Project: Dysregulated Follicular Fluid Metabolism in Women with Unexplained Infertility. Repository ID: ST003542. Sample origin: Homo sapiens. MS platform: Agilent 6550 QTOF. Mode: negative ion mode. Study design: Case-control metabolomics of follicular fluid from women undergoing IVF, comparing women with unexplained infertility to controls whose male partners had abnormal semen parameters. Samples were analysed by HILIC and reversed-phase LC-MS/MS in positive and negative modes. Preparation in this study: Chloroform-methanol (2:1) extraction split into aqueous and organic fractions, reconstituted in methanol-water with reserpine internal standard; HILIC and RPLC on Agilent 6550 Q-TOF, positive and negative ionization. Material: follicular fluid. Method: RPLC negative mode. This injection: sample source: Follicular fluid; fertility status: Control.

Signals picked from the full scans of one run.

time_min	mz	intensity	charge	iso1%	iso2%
3.25	290.986	3.5e2	-	-	-
3.29	214.994	5.4e2	-	-	-
3.29	260.785	5.0e2	-	-	-
3.29	130.992	4.1e2	-	-	-
3.29	186.999	3.8e2	-	-	-
3.29	282.984	3.7e2	-	-	-
3.29	292.982	3.6e2	-	-	-
3.29	256.763	2.6e2	-	-	-
3.31	132.885	1.7e3	-	-	-
3.31	172.924	1.1e3	-	-	-
3.31	141.887	8.5e2	-	-	-
3.31	215.031	7.0e2	-	-	-
3.31	143.068	6.4e2	-	-	-
3.31	186.872	5.6e2	-	-	-
3.31	176.901	5.4e2	-	-	-
3.31	270.795	4.3e2	-	-	-
3.31	117.927	3.7e2	-	-	-
3.31	334.995	3.6e2	-	-	-
3.33	330.918	1.9e3	-	-	-
3.33	242.987	5.8e2	-	-	-
3.33	313.877	4.5e2	-	-	-
3.33	324.992	4.2e2	-	-	-
3.33	228.860	4.1e2	-	-	-
3.34	207.834	1.1e3	-	-	-
3.34	205.837	9.2e2	-	-	-
3.34	164.925	5.2e2	-	-	-
3.34	276.989	3.7e2	-	-	-
3.34	208.844	3.3e2	-	-	-
3.36	192.930	8.2e2	-	-	-
3.36	202.993	5.1e2	-	-	-
3.36	186.996	3.5e2	-	-	-
3.36	261.812	3.5e2	-	-	-
3.36	278.982	3.2e2	-	-	-
3.38	222.840	5.6e2	-	-	-
3.38	280.982	5.1e2	-	-	-
3.38	173.102	4.8e2	-	-	-
3.38	168.949	4.7e2	-	-	-
3.38	163.000	4.6e2	-	-	-
3.38	196.876	4.4e2	-	-	-
3.38	171.018	3.5e2	-	-	-
3.41	174.920	9.8e2	-	-	-
3.41	361.004	6.8e2	-	-	-
3.41	270.907	6.3e2	-	-	-
3.41	118.028	6.1e2	-	-	-
3.41	410.964	3.5e2	-	-	-
3.41	301.000	3.3e2	-	-	-
3.43	210.930	7.8e2	-	-	-
3.43	310.879	5.8e2	-	-	-
3.43	209.832	3.8e2	-	-	-
3.43	312.920	3.5e2	-	-	-
3.44	232.924	9.8e2	-	-	-
3.44	314.876	9.1e2	-	-	-
3.44	234.931	7.8e2	-	-	-
3.44	191.018	6.3e2	-	-	-
3.48	259.814	2.0e3	-	-	-
3.48	208.901	7.7e2	-	-	-
3.48	232.985	5.6e2	-	-	-
3.48	224.995	3.2e2	-	-	-
3.50	112.905	4.1e2	-	-	-
3.52	220.843	7.8e2	-	-	-
3.52	256.820	6.0e2	-	-	-
3.52	262.994	5.6e2	-	-	-
3.52	141.868	5.4e2	-	-	-
3.52	330.981	4.9e2	-	-	-
3.52	448.004	3.2e2	-	-	-
3.53	202.801	4.5e2	-	-	-
3.53	218.930	4.1e2	-	-	-
3.55	110.907	7.9e2	-	-	-
3.55	220.983	6.0e2	-	-	-
3.55	208.984	3.9e2	-	-	-
3.55	318.053	3.5e2	-	-	-
3.57	210.898	7.7e2	-	-	-
3.57	154.951	7.0e2	-	-	-
3.60	348.884	4.1e2	-	-	-
3.60	408.899	3.5e2	-	-	-
3.60	220.927	3.2e2	-	-	-
3.62	423.001	4.4e2	-	-	-
3.62	399.000	4.4e2	-	-	-
3.62	196.984	4.1e2	-	-	-
3.62	396.988	4.1e2	-	-	-
3.62	165.835	3.6e2	-	-	-
3.64	312.998	5.7e2	-	-	-
3.64	297.002	5.6e2	-	-	-
3.64	326.988	4.9e2	-	-	-
3.64	206.989	4.1e2	-	-	-
3.68	180.987	9.5e2	-	-	-
3.68	348.988	7.9e2	-	-	-
3.68	216.096	7.7e2	-	-	-
3.68	214.996	6.9e2	-	-	-
3.68	282.978	6.4e2	-	-	-
3.68	112.984	5.1e2	-	-	-
3.68	306.998	4.9e2	-	-	-
3.68	288.997	4.9e2	-	-	-
3.68	307.941	4.0e2	-	-	-
3.69	354.996	1.2e3	-	-	-
3.69	151.038	9.5e2	-	-	-
3.69	262.781	8.1e2	-	-	-
3.69	314.880	6.7e2	-	-	-
3.69	215.031	5.4e2	-	-	-
3.69	222.998	4.5e2	-	-	-
3.69	190.889	3.6e2	-	-	-
3.71	280.984	1.0e3	-	-	-
3.71	218.985	6.9e2	-	-	-
3.71	170.987	6.4e2	-	-	-
3.71	405.015	5.9e2	-	-	-
3.71	413.011	4.7e2	-	-	-
3.71	440.996	3.9e2	-	-	-
3.71	222.842	3.8e2	-	-	-
3.71	167.016	3.0e2	-	-	-
3.73	334.999	7.2e2	-	-	-
3.73	130.991	6.8e2	-	-	-
3.73	194.988	6.4e2	-	-	-
3.73	358.991	5.6e2	-	-	-
3.73	128.995	4.4e2	-	-	-
3.73	236.092	3.8e2	-	-	-
3.74	341.000	8.6e2	-	-	-
3.74	268.988	6.7e2	-	-	-
3.74	210.998	5.6e2	-	-	-
3.74	226.994	5.6e2	-	-	-
3.74	204.824	3.9e2	-	-	-
3.76	239.086	1.5e3	-	-	-
3.76	209.092	4.5e2	-	-	-
3.76	431.001	4.1e2	-	-	-
3.76	449.009	2.8e2	-	-	-
3.80	248.994	8.3e2	-	-	-
3.80	273.122	7.4e2	-	-	-
3.80	220.846	6.2e2	-	-	-
3.80	344.996	5.8e2	-	-	-
3.80	268.911	3.4e2	-	-	-
3.81	346.990	9.6e2	-	-	-
3.81	361.004	8.9e2	-	-	-
3.81	253.000	7.4e2	-	-	-
3.81	339.007	7.2e2	-	-	-
3.81	382.997	6.0e2	-	-	-
3.81	291.006	5.4e2	-	-	-
3.81	391.000	5.3e2	-	-	-
3.81	146.986	4.8e2	-	-	-
3.81	256.766	4.4e2	-	-	-
3.81	426.979	3.9e2	-	-	-
3.83	143.106	2.4e3	-	-	-
3.87	230.985	1.0e3	-	-	-
3.87	278.988	8.6e2	-	-	-
3.87	423.004	6.6e2	-	-	-
3.87	198.998	6.0e2	-	-	-
3.87	142.991	5.6e2	-	-	-
3.87	166.992	5.4e2	-	-	-
3.87	158.918	5.1e2	-	-	-
3.87	274.993	5.1e2	-	-	-
3.87	416.992	5.0e2	-	-	-
3.87	112.983	5.0e2	-	-	-
3.87	186.998	4.7e2	-	-	-
3.87	407.899	3.9e2	-	-	-
3.89	276.990	7.5e2	-	-	-
3.89	304.052	6.4e2	-	-	-
3.89	322.993	6.0e2	-	-	-
3.89	270.908	5.9e2	-	-	-
3.89	164.925	5.3e2	-	-	-
3.89	204.083	4.9e2	-	-	-
3.89	311.013	3.6e2	-	-	-
3.90	186.995	6.3e2	-	-	-
3.90	192.884	6.0e2	-	-	-
3.90	368.992	5.1e2	-	-	-
3.90	429.007	5.1e2	-	-	-
3.90	144.044	5.1e2	-	-	-
3.90	299.014	4.5e2	-	-	-
3.90	407.001	4.5e2	-	-	-
3.90	208.986	4.1e2	-	-	-
3.92	172.924	9.1e2	-	-	-
3.92	317.110	8.3e2	-	-	-
3.92	298.985	6.7e2	-	-	-
3.92	224.993	6.6e2	-	-	-
3.92	296.994	6.4e2	-	-	-
3.92	178.991	6.0e2	-	-	-
3.92	312.989	5.9e2	-	-	-
3.92	376.990	5.7e2	-	-	-
3.92	332.916	4.0e2	-	-	-
3.92	377.084	3.4e2	-	-	-
3.94	198.953	1.1e3	-	-	-
3.94	236.989	7.3e2	-	-	-
3.94	282.983	6.8e2	-	-	-
3.94	140.994	6.7e2	-	-	-
3.94	194.984	5.1e2	-	-	-
3.94	168.948	3.2e2	-	-	-
3.95	324.991	7.9e2	-	-	-
3.95	240.988	7.1e2	-	-	-
3.95	342.981	6.2e2	-	-	-
3.95	152.996	4.9e2	-	-	-
3.95	174.997	4.0e2	-	-	-
3.95	314.875	3.9e2	-	-	-
3.99	378.996	8.6e2	-	-	-
3.99	286.993	8.5e2	-	-	-
3.99	190.993	6.0e2	-	-	-
3.99	344.989	5.8e2	-	-	-
3.99	272.992	5.6e2	-	-	-
3.99	213.019	3.7e2	-	-	-
3.99	251.010	3.3e2	-	-	-
3.99	164.995	3.2e2	-	-	-
4.03	318.989	7.9e2	-	-	-
4.03	308.996	7.9e2	-	-	-
4.03	300.991	7.1e2	-	-	-
4.03	334.997	5.3e2	-	-	-
4.03	234.997	4.9e2	-	-	-
4.03	481.011	3.4e2	-	-	-
4.07	116.048	1.2e3	-	-	-
4.07	306.998	9.1e2	-	-	-
4.07	177.840	6.3e2	-	-	-
4.07	328.991	4.9e2	-	-	-
4.07	416.999	4.2e2	-	-	-
4.09	340.994	8.5e2	-	-	-
4.09	228.987	8.0e2	-	-	-
4.09	248.992	7.9e2	-	-	-
4.09	262.993	6.8e2	-	-	-
4.09	362.993	5.6e2	-	-	-
4.09	182.986	4.6e2	-	-	-
4.09	419.002	4.5e2	-	-	-
4.09	238.996	4.1e2	-	-	-
4.10	236.993	8.6e2	-	-	-
4.10	126.902	5.2e2	-	-	-
4.10	405.004	5.1e2	-	-	-
4.10	200.996	4.5e2	-	-	-
4.10	165.837	4.3e2	-	-	-
4.10	486.999	2.6e2	-	-	-
4.12	174.920	7.0e2	-	-	-
4.12	408.995	5.6e2	-	-	-
4.12	234.928	5.5e2	-	-	-
4.12	310.987	4.9e2	-	-	-
4.12	158.887	4.1e2	-	-	-
4.12	212.996	4.1e2	-	-	-
4.12	200.919	3.5e2	-	-	-
4.14	208.932	1.1e3	-	-	-
4.14	314.985	8.8e2	-	-	-
4.14	338.996	7.9e2	-	-	-
4.14	270.983	7.3e2	-	-	-
4.14	206.985	4.6e2	-	-	-
4.14	198.994	4.1e2	-	-	-
4.14	407.902	3.4e2	-	-	-
4.15	354.998	1.5e3	-	-	-
4.15	286.988	8.5e2	-	-	-
4.15	154.947	8.5e2	-	-	-
4.15	162.997	6.3e2	-	-	-
4.15	173.839	6.0e2	-	-	-
4.15	214.995	5.9e2	-	-	-
4.15	222.998	5.2e2	-	-	-
4.15	173.103	4.6e2	-	-	-
4.19	280.987	9.2e2	-	-	-
4.19	274.991	6.3e2	-	-	-
4.19	244.980	5.6e2	-	-	-
4.19	236.985	5.3e2	-	-	-
4.19	146.985	4.5e2	-	-	-
4.19	421.011	4.4e2	-	-	-
4.19	178.987	4.3e2	-	-	-
4.19	260.781	4.3e2	-	-	-
4.19	372.059	4.1e2	-	-	-
4.19	310.881	3.9e2	-	-	-
4.19	121.028	3.8e2	-	-	-
4.19	194.928	3.4e2	-	-	-
4.19	215.030	3.4e2	-	-	-
4.22	384.995	5.8e2	-	-	-
4.22	220.846	5.7e2	-	-	-
4.22	141.868	5.4e2	-	-	-
4.22	238.989	3.4e2	-	-	-
4.27	221.079	1.4e3	-	-	-
4.27	261.136	8.6e2	-	-	-
4.27	220.982	7.3e2	-	-	-
4.27	312.990	6.5e2	-	-	-
4.27	364.994	6.1e2	-	-	-
4.27	356.045	5.9e2	-	-	-
4.27	462.952	5.1e2	-	-	-
4.27	406.994	4.8e2	-	-	-
4.27	226.989	4.5e2	-	-	-
4.28	258.919	8.1e2	-	-	-
4.28	358.993	7.6e2	-	-	-
4.28	399.002	5.9e2	-	-	-
4.28	205.834	5.7e2	-	-	-
4.28	418.989	5.1e2	-	-	-
4.28	299.011	4.3e2	-	-	-
4.28	252.940	4.1e2	-	-	-
4.28	241.057	3.4e2	-	-	-
4.28	466.992	3.1e2	-	-	-
4.30	116.048	1.1e3	-	-	-
4.30	376.027	7.1e2	-	-	-
4.30	373.004	6.8e2	-	-	-
4.30	348.993	6.8e2	-	-	-
4.30	312.883	6.5e2	-	-	-
4.30	400.193	5.9e2	-	-	-
4.30	322.998	5.8e2	-	-	-
4.30	199.000	5.0e2	-	-	-
4.30	227.128	3.5e2	-	-	-
4.32	286.987	9.7e2	-	-	-
4.32	217.847	4.0e2	-	-	-
4.32	268.801	3.7e2	-	-	-
4.33	305.944	1.4e3	-	-	-
4.33	187.132	1.0e3	-	-	-
4.33	130.924	7.3e2	-	-	-
4.33	408.989	5.7e2	-	-	-
4.33	362.991	5.4e2	-	-	-
4.33	224.997	4.8e2	-	-	-
4.33	264.778	4.7e2	-	-	-
4.33	377.082	4.5e2	-	-	-
4.35	371.054	1.7e3	-	-	-
4.35	326.986	5.9e2	-	-	-
4.35	472.996	4.3e2	-	-	-
4.35	112.904	4.2e2	-	-	-
4.35	209.001	3.6e2	-	-	-
4.38	312.880	6.9e2	-	-	-
4.38	246.995	5.6e2	-	-	-
4.38	258.817	4.6e2	-	-	-
4.41	132.885	1.4e3	-	-	-
4.41	116.034	1.4e3	-	-	-
4.41	132.868	1.4e3	-	-	-
4.41	472.983	4.8e2	-	-	-
4.41	210.930	4.3e2	-	-	-
4.41	484.931	3.0e2	-	-	-
4.41	220.925	2.5e2	-	-	-
4.46	159.845	1.1e3	-	-	-
4.46	268.985	7.2e2	-	-	-
4.46	316.984	6.6e2	-	-	-
4.46	449.011	5.3e2	-	-	-
4.46	194.081	4.3e2	-	-	-
4.46	188.997	3.9e2	-	-	-
4.46	256.989	3.9e2	-	-	-
4.46	260.765	3.1e2	-	-	-
4.48	352.054	1.4e3	-	-	-
4.48	432.991	1.3e3	-	-	-
4.48	390.998	9.1e2	-	-	-
4.48	210.999	6.9e2	-	-	-
4.48	428.990	6.8e2	-	-	-
4.48	423.000	6.7e2	-	-	-
4.48	141.870	5.9e2	-	-	-
4.48	208.983	5.1e2	-	-	-
4.48	124.891	3.3e2	-	-	-
4.49	269.136	9.7e2	-	-	-
4.49	274.992	7.6e2	-	-	-
4.49	166.993	4.8e2	-	-	-
4.49	117.926	3.8e2	-	-	-
4.49	476.999	3.2e2	-	-	-
4.51	244.985	7.9e2	-	-	-
4.51	358.995	7.9e2	-	-	-
4.51	284.995	7.2e2	-	-	-
4.51	232.985	7.0e2	-	-	-
4.51	470.960	5.8e2	-	-	-
4.53	432.011	1.1e3	-	-	-
4.53	276.990	6.7e2	-	-	-
4.53	136.863	6.3e2	-	-	-
4.53	218.931	4.1e2	-	-	-
4.53	332.916	4.1e2	-	-	-
4.53	194.986	3.7e2	-	-	-
4.53	268.798	3.4e2	-	-	-
4.53	202.827	2.4e2	-	-	-
4.54	280.986	1.0e3	-	-	-
4.54	307.941	5.9e2	-	-	-
4.54	378.992	5.4e2	-	-	-
4.54	151.872	4.5e2	-	-	-
4.58	304.984	1.0e3	-	-	-
4.58	156.954	6.5e2	-	-	-
4.58	382.993	6.1e2	-	-	-
4.58	197.001	5.7e2	-	-	-
4.58	144.045	4.5e2	-	-	-
4.61	324.986	9.2e2	-	-	-
4.61	278.990	7.2e2	-	-	-
4.61	236.991	7.0e2	-	-	-
4.61	472.993	6.7e2	-	-	-
4.61	322.990	6.6e2	-	-	-
4.61	457.005	6.0e2	-	-	-
4.61	240.988	5.8e2	-	-	-
4.61	384.989	5.4e2	-	-	-
4.61	464.945	5.4e2	-	-	-
4.61	437.017	4.8e2	-	-	-
4.61	270.905	3.8e2	-	-	-
4.61	542.267	3.8e2	-	-	-
4.61	112.904	3.6e2	-	-	-
4.61	170.879	3.1e2	-	-	-
4.65	432.988	1.4e3	1	37	-
4.65	372.996	5.7e2	-	-	-
4.65	256.766	5.2e2	-	-	-
4.65	231.003	4.7e2	-	-	-
4.65	438.984	4.4e2	-	-	-
4.65	164.923	3.6e2	-	-	-
4.67	303.947	1.4e3	-	-	-
4.67	318.995	9.7e2	-	-	-
4.67	468.966	9.3e2	-	-	-
4.67	428.984	7.2e2	-	-	-
4.67	217.848	6.9e2	-	-	-
4.67	376.990	6.9e2	-	-	-
4.67	193.086	6.5e2	-	-	-
4.67	186.998	6.3e2	-	-	-
4.67	241.008	4.7e2	-	-	-
4.67	388.996	4.6e2	-	-	-
4.67	348.887	4.3e2	-	-	-
4.67	261.811	3.2e2	-	-	-
4.69	541.262	1.0e3	-	-	-
4.69	360.998	8.4e2	-	-	-
4.69	290.987	7.0e2	-	-	-
4.69	446.975	6.4e2	-	-	-
4.69	256.984	5.9e2	-	-	-
4.69	258.997	5.4e2	-	-	-
4.69	394.987	5.0e2	-	-	-
4.70	295.043	1.8e3	-	-	-
4.70	340.998	9.4e2	-	-	-
4.70	338.996	7.3e2	-	-	-
